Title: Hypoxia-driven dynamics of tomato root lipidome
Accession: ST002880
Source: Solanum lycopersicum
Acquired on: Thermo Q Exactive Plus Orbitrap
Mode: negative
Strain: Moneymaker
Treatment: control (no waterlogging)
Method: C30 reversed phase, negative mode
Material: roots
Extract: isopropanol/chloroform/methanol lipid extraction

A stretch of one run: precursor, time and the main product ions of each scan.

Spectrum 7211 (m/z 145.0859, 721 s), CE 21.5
99.9244 5
100.9322 38
101.9323 4
115.9194 100
116.9194 10
116.9272 4

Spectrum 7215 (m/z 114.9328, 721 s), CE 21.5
68.9942 8
97.9299 13
99.9244 75
114.9328 100

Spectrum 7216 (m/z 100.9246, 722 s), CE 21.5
99.9244 27
100.9003 1
100.9246 24
100.9322 100

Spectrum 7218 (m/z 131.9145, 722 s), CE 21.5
99.9243 6
100.9322 6
115.9194 100

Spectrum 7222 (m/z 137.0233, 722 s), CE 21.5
93.0332 100
134.9606 8
137.0233 88

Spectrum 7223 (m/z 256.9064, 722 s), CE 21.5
198.8640 100

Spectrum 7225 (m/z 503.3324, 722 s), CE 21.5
70.0278 100
70.0320 33
102.0129 12
181.7765 14
185.8793 14
287.2881 14
457.3283 32

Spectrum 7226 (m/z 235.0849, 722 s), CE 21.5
90.9320 35
103.9188 39
106.9264 17
128.9845 25
145.0159 100
146.9583 37
173.0109 31
202.9391 22

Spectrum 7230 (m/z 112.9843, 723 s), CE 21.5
68.9943 100
112.9843 9

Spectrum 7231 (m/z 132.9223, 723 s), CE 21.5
100.9322 10
115.9194 100
116.9197 4
132.9223 20

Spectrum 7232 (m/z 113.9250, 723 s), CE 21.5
68.9943 23
69.9977 22
97.9300 11
113.9249 100

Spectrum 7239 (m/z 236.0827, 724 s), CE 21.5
69.9173 100
91.9300 23
103.9187 23
139.0032 11
145.9289 11
174.0090 23
176.0244 89
178.0402 100
194.0351 14
236.0833 23

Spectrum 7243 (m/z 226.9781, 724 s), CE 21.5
71.0416 15
71.0463 36
71.0498 26
112.9843 100
209.1171 10

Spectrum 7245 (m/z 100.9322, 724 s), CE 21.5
99.9244 24
100.8980 1
100.9247 19
100.9322 100

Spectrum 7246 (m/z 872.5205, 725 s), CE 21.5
100.9322 18
115.9194 43
158.9745 100

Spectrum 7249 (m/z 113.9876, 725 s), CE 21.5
68.9943 100
69.9976 79
97.9299 56
113.9878 14

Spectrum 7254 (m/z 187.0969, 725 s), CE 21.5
59.0123 3
70.9914 12
99.9245 3
125.0597 4
125.0960 46
142.8971 10
143.8980 8
158.8926 19
159.8931 17
187.0970 100

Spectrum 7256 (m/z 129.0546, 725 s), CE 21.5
53.0058 12
70.8978 24
70.9019 31
78.9317 10
84.9373 33
85.0281 33
99.9243 100
129.0548 21

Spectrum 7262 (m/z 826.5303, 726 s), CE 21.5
68.9942 11
112.9843 100

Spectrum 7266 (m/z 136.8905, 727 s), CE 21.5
93.0331 25
105.8504 2
123.8384 2
136.8906 100

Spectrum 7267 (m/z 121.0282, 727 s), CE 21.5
88.0325 3
94.0283 5
121.0282 100

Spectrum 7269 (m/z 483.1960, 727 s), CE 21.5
73.9332 7
95.1267 5
97.8842 6
100.9321 20
115.9197 35
158.9744 100
229.8350 6
246.1283 6

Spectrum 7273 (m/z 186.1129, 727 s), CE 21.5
81.0961 4
107.9245 4
125.0959 60
142.8970 15
143.9121 4
158.8920 22
176.8151 5
186.1127 100

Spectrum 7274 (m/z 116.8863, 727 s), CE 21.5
99.9244 100
100.9244 14

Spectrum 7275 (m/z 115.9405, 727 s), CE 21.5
71.0443 6
99.9244 100

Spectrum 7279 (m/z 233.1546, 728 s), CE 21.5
70.0504 2
70.0545 8
133.8399 1
176.9974 1
188.9411 2
227.1771 1
233.1541 100

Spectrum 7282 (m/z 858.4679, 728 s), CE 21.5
100.9322 31
115.9194 84
144.9223 100
144.9588 12

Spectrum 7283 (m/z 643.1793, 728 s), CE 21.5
100.9319 25
115.9194 48
158.9746 100
243.1390 4
381.7897 3
613.6788 4

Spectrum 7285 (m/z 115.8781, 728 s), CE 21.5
69.1816 39
99.9244 100

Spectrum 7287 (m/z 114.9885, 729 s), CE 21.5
68.9942 8
97.9298 9
99.9244 100
